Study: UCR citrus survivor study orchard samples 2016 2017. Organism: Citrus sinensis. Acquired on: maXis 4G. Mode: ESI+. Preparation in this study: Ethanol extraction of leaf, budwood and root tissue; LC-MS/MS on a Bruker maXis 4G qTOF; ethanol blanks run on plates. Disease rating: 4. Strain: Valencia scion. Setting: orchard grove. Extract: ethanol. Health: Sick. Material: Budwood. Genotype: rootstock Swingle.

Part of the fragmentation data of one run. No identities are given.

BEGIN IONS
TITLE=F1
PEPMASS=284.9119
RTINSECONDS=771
281.913 16
281.879 14
279.906 100
261.892 44
243.884 34
238.878 14
228.892 27
220.871 14
210.890 14
115.964 17
END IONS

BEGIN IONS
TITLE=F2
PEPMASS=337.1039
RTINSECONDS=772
337.104 100
297.933 6
297.687 5
273.044 5
249.955 5
198.184 5
198.130 9
190.898 9
168.080 8
111.113 4
END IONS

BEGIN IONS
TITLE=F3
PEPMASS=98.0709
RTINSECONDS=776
98.071 53
88.001 34
74.939 100
END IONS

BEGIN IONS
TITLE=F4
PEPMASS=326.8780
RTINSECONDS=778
281.899 83
279.901 68
263.891 71
262.898 87
261.897 100
243.886 75
235.897 58
233.905 56
210.883 50
90.976 85
END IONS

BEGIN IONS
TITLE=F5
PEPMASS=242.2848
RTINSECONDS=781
242.286 100
200.224 9
186.094 9
185.158 8
179.984 9
174.016 8
163.100 8
134.925 7
131.049 7
97.072 10
END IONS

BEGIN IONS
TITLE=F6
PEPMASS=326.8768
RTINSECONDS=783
281.894 39
279.908 52
271.095 37
263.890 31
261.898 62
238.876 37
233.900 38
230.874 28
158.963 51
90.977 100
END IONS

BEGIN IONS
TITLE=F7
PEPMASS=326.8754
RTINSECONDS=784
284.912 72
279.900 75
263.893 47
244.899 43
243.877 67
239.066 52
210.885 75
190.906 43
158.958 100
90.977 88
END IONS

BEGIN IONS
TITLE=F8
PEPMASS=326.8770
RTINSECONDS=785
309.153 40
281.902 68
271.097 45
261.896 63
251.909 40
241.051 49
233.899 31
158.963 72
116.970 50
90.977 100
END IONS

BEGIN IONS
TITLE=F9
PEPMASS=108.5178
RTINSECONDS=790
108.081 100
108.057 78
END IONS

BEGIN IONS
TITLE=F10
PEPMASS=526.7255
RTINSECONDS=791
503.718 12
439.848 12
395.828 12
331.857 14
208.910 26
190.902 100
189.912 13
133.081 14
107.964 12
80.946 15
END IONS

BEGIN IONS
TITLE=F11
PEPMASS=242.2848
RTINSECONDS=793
242.281 100
214.877 7
189.055 7
184.890 7
150.988 8
143.072 9
111.045 10
107.969 12
90.965 7
74.939 7
END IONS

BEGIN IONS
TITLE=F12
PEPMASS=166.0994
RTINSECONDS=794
166.099 100
150.108 6
148.108 6
135.975 6
132.070 6
125.083 11
124.087 9
123.090 7
121.974 5
99.056 7
END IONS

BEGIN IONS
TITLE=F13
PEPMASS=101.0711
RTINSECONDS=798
101.070 100
98.006 3
END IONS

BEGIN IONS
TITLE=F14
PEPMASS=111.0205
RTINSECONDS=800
111.019 14
109.019 11
107.012 20
106.014 76
100.016 18
98.007 30
97.010 100
89.003 9
88.004 45
78.999 22
END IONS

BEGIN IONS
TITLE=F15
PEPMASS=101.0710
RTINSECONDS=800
101.071 100
98.010 11
END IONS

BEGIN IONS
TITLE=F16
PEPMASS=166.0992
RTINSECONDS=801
166.097 100
149.084 11
148.081 12
138.115 5
124.087 58
119.970 8
109.078 8
83.058 13
END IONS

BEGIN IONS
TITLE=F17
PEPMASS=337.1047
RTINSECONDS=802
337.107 100
335.223 2
252.877 2
220.089 2
208.914 4
199.206 3
184.882 3
168.139 2
107.964 3
81.069 3
END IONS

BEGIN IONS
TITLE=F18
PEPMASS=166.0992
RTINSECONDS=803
166.098 100
149.066 9
148.084 23
139.094 8
125.067 8
124.086 53
123.054 8
93.069 8
84.046 10
83.061 21
END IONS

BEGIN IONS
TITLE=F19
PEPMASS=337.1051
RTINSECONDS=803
337.104 100
296.144 3
295.173 2
294.994 2
222.238 3
203.031 3
196.871 2
156.133 2
137.046 2
85.096 3
END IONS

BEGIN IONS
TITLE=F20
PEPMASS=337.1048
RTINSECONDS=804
337.105 100
335.193 2
335.126 3
333.339 3
294.180 3
209.041 3
184.889 4
178.920 3
167.925 3
109.093 3
END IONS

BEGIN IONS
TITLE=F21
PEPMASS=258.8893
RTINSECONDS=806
243.066 49
229.047 18
218.124 16
217.042 21
205.051 27
201.056 36
200.911 18
189.061 24
139.097 17
90.977 100
END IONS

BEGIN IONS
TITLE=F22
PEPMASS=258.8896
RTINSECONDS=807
244.082 21
243.061 20
238.882 23
228.851 19
218.140 20
217.087 28
215.034 17
211.976 17
190.898 14
90.977 100
END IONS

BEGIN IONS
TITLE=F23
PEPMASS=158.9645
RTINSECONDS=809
158.963 5
142.038 5
117.960 18
92.986 8
90.977 100
END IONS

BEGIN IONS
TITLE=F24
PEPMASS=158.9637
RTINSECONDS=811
146.085 8
139.964 8
131.061 10
117.960 8
90.976 100
75.057 10
END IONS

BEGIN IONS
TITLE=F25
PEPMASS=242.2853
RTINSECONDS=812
228.081 66
220.833 74
212.079 71
184.888 100
175.032 63
159.077 63
139.988 68
115.961 71
99.117 71
90.978 61
END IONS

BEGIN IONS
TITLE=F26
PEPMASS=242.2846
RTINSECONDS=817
242.288 100
204.069 7
187.125 10
161.969 11
156.071 10
145.988 12
128.975 7
128.954 7
116.954 7
90.975 16
END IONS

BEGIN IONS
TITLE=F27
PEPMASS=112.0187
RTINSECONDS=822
112.018 19
110.019 23
109.019 37
107.012 39
106.014 100
100.012 17
98.007 18
97.011 74
89.002 20
88.004 49
END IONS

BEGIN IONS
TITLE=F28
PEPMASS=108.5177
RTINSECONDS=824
108.510 27
108.079 100
108.054 26
107.966 79
END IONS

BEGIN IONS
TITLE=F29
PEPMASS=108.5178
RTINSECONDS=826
108.086 96
108.070 56
108.055 30
107.968 100
END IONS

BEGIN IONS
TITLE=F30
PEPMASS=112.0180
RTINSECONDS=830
110.017 11
109.016 10
108.009 11
107.013 17
106.016 75
100.015 15
98.009 33
97.010 100
88.004 36
87.989 10
END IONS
